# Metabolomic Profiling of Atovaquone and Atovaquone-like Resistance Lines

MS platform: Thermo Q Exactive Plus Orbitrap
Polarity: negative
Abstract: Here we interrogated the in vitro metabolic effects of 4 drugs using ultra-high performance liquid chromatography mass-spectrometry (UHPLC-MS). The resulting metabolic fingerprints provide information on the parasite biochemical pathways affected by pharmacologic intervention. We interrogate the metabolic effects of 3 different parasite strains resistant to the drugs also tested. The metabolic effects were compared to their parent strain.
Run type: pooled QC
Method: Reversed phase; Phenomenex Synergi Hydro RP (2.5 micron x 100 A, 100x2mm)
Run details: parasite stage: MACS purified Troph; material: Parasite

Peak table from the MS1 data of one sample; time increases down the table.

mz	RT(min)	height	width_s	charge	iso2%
428.847	7.00	1.7e5	9	-	-
249.097	7.00	1.3e5	16	-	-
247.858	7.00	1.0e5	7	-	-
541.024	7.01	6.0e5	6	1	5
195.051	7.01	5.6e5	27	-	-
100.933	7.01	3.2e5	13	-	-
119.035	7.01	2.9e5	31	-	-
402.092	7.01	1.9e5	10	-	-
526.824	7.01	1.9e5	8	-	-
149.045	7.01	1.7e5	5	-	-
96.959	7.02	4.8e5	2	-	-
608.836	7.02	4.5e5	8	-	-
639.001	7.02	4.4e5	6	1	-
88.048	7.02	4.2e5	87	-	-
89.024	7.02	3.8e5	32	-	-
736.978	7.02	2.2e5	7	1	-
155.071	7.02	1.8e5	205	-	-
197.895	7.02	1.6e5	13	-	-
135.030	7.02	1.3e5	9	-	-
541.788	7.02	1.3e5	7	-	-
96.980	7.02	5.2e5	3	-	-
443.811	7.02	1.2e5	9	1	-
203.067	7.02	1.1e5	11	-	-
96.950	7.03	1.6e5	2	-	-
307.879	7.03	1.2e5	8	-	-
304.115	7.04	3.2e5	18	-	-
706.813	7.04	2.7e5	7	-	-
624.800	7.04	2.3e5	11	-	-
639.765	7.04	2.0e5	16	-	-
96.949	7.04	1.7e5	3	-	-
737.742	7.04	1.1e5	7	-	-
96.959	7.05	5.3e5	3	-	-
496.863	7.05	4.4e5	20	-	-
114.934	7.05	1.8e5	12	-	-
495.867	7.05	1.4e5	9	-	-
96.986	7.06	3.2e5	3	-	-
176.056	7.06	3.1e5	16	-	-
96.952	7.06	3.1e5	3	-	-
96.955	7.06	1.4e5	3	-	-
96.987	7.07	3.4e5	3	-	-
96.956	7.07	2.4e5	10	-	-
96.957	7.08	6.6e5	2	-	-
96.989	7.08	3.4e5	4	-	-
194.975	7.08	3.2e5	3	-	-
194.911	7.08	2.8e5	3	-	-
194.980	7.08	2.7e5	3	-	-
512.822	7.08	1.2e5	12	-	-
177.941	7.08	1.1e5	8	-	-
96.986	7.09	4.3e5	2	-	-
292.871	7.09	1.6e5	5	-	-
195.002	7.09	1.5e5	4	-	-
96.987	7.10	6.6e5	2	-	-
194.918	7.10	4.7e5	4	-	-
194.914	7.10	1.4e5	5	-	-
176.911	7.10	1.2e5	2	-	-
398.886	7.11	4.2e5	20	-	-
343.020	7.11	3.4e5	8	-	-
194.995	7.11	2.5e5	6	-	-
96.986	7.12	6.1e5	2	-	-
254.913	7.12	1.4e5	18	-	-
96.989	7.13	3.3e5	3	-	-
154.975	7.13	3.1e5	9	-	-
292.974	7.13	2.5e5	6	-	-
176.960	7.13	1.7e5	5	-	-
194.907	7.13	1.0e5	8	-	-
722.778	7.13	9.9e4	16	-	-
195.023	7.13	9.6e4	7	-	-
139.980	7.15	6.4e5	15	-	-
757.920	7.15	3.2e5	17	-	-
184.985	7.16	1.2e5	23	-	-
588.858	7.17	2.3e5	14	-	-
686.835	7.17	1.1e5	10	-	-
782.808	7.18	2.7e5	14	-	-
194.975	7.19	7.0e5	6	-	-
96.949	7.19	2.9e5	5	-	-
96.989	7.19	2.8e5	3	-	-
96.996	7.19	2.4e5	4	-	-
716.006	7.19	1.6e5	10	-	-
195.335	7.19	1.5e5	11	-	-
97.975	7.19	1.4e5	9	-	-
667.059	7.20	2.2e5	6	-	-
176.960	7.20	1.8e5	6	-	-
194.982	7.20	1.8e5	3	-	-
194.974	7.21	7.4e5	4	-	-
211.001	7.21	7.0e5	10	1	-
96.987	7.21	6.3e5	5	-	-
132.946	7.21	5.7e5	15	-	-
96.953	7.21	4.6e5	2	-	-
96.982	7.21	4.5e5	4	-	-
89.024	7.21	3.6e5	6	-	-
569.082	7.21	3.2e5	6	-	-
194.912	7.21	2.9e5	2	-	-
531.126	7.21	2.9e5	6	-	-
537.738	7.21	2.7e5	13	-	-
292.976	7.21	2.5e5	3	-	-
195.003	7.21	2.2e5	3	-	-
765.036	7.21	2.1e5	6	-	-
292.874	7.21	2.0e5	10	-	-
195.952	7.21	1.6e5	13	-	-
293.028	7.21	1.2e5	5	-	-
